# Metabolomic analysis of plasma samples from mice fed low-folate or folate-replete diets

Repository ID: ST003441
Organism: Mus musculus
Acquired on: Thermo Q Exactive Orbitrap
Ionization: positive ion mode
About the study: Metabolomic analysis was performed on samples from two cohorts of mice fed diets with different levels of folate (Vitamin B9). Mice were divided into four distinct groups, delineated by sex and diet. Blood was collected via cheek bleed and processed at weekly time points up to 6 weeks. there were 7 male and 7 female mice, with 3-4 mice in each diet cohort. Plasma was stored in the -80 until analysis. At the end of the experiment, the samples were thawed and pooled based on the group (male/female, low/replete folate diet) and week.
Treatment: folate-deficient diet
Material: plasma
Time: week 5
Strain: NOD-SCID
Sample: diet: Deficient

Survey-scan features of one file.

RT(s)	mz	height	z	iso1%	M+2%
739	137.983	3.0e5	-	-	-
739	787.665	2.0e5	-	-	-
739	136.022	1.3e5	-	-	-
740	734.568	3.5e5	-	-	-
740	176.961	3.2e5	-	-	-
740	846.951	2.0e5	-	-	-
740	145.986	1.4e5	-	-	-
742	290.072	2.1e5	-	-	-
742	365.206	1.8e5	-	-	-
742	270.156	1.3e5	-	-	-
744	813.682	3.6e5	-	-	-
744	215.094	2.0e5	-	-	-
744	220.916	1.9e5	-	-	-
744	814.629	1.7e5	-	-	-
745	755.661	3.5e5	-	-	-
745	210.061	3.4e5	-	-	-
745	168.069	3.3e5	-	-	-
745	212.176	1.8e5	-	-	-
746	212.087	4.8e5	-	-	-
747	313.175	1.5e5	-	-	-
748	157.170	2.0e5	-	-	-
749	256.030	4.0e5	-	-	-
749	230.990	2.0e5	-	-	-
749	274.040	1.7e5	-	-	-
751	297.056	2.9e5	-	-	-
752	744.676	2.0e5	-	-	-
752	278.012	1.6e5	-	-	-
753	755.604	4.8e5	-	-	-
753	236.998	4.1e5	-	-	-
754	776.539	5.1e5	-	-	-
754	822.277	3.2e5	-	-	-
754	797.747	1.8e5	-	-	-
755	798.610	1.5e5	-	-	-
756	798.783	2.6e5	-	-	-
756	776.651	2.4e5	-	-	-
756	121.966	2.0e5	-	-	-
756	202.180	1.7e5	-	-	-
756	158.154	1.6e5	-	-	-
756	161.079	1.4e5	-	-	-
758	344.184	2.6e5	-	-	-
758	798.897	2.6e5	-	-	-
758	155.079	1.9e5	-	-	-
759	70.065	3.0e5	-	-	-
759	177.061	1.5e5	-	-	-
760	798.729	2.6e5	-	-	-
760	173.153	1.8e5	-	-	-
761	873.513	2.6e5	-	-	-
761	155.107	2.3e5	-	-	-
761	212.176	1.1e5	-	-	-
762	812.613	2.0e5	-	-	-
762	266.966	1.2e5	-	-	-
764	189.135	6.5e5	-	-	-
764	822.337	2.7e5	-	-	-
764	755.086	1.9e5	-	-	-
764	872.983	1.5e5	-	-	-
766	165.088	2.3e5	-	-	-
766	109.101	1.4e5	-	-	-
766	86.060	1.3e5	-	-	-
766	674.230	1.2e5	-	-	-
767	853.492	1.5e5	-	-	-
768	137.071	5.0e5	-	-	-
769	313.175	1.3e5	-	-	-
771	755.580	2.9e5	-	-	-
771	776.565	2.8e5	-	-	-
771	789.616	2.2e5	-	-	-
771	847.072	1.5e5	-	-	-
771	220.925	1.5e5	-	-	-
772	405.199	1.7e5	-	-	-
772	215.094	1.4e5	-	-	-
772	189.113	1.3e5	-	-	-
775	152.047	2.2e5	-	-	-
778	735.905	2.3e5	-	-	-
778	372.215	1.7e5	-	-	-
778	812.613	1.4e5	-	-	-
778	164.930	1.2e5	-	-	-
778	212.177	1.0e5	-	-	-
779	142.948	1.2e5	-	-	-
779	203.223	1.2e5	-	-	-
780	396.915	1.3e5	-	-	-
780	123.964	1.3e5	-	-	-
780	186.124	1.1e5	-	-	-
780	814.688	9.1e4	-	-	-
781	235.080	2.4e5	-	-	-
781	103.955	2.0e5	-	-	-
781	168.138	1.9e5	-	-	-
781	236.072	1.5e5	-	-	-
781	145.985	1.4e5	-	-	-
781	241.154	9.9e4	-	-	-
783	798.870	1.1e5	-	-	-
783	674.231	1.1e5	-	-	-
783	853.556	1.0e5	-	-	-
784	312.177	9.5e4	-	-	-
785	735.721	2.1e5	-	-	-
785	212.109	8.7e4	-	-	-
787	744.724	1.5e5	-	-	-
787	787.663	1.2e5	-	-	-
787	789.617	1.1e5	-	-	-
787	445.164	9.0e4	-	-	-
787	111.055	8.9e4	-	-	-
790	847.072	1.4e5	-	-	-
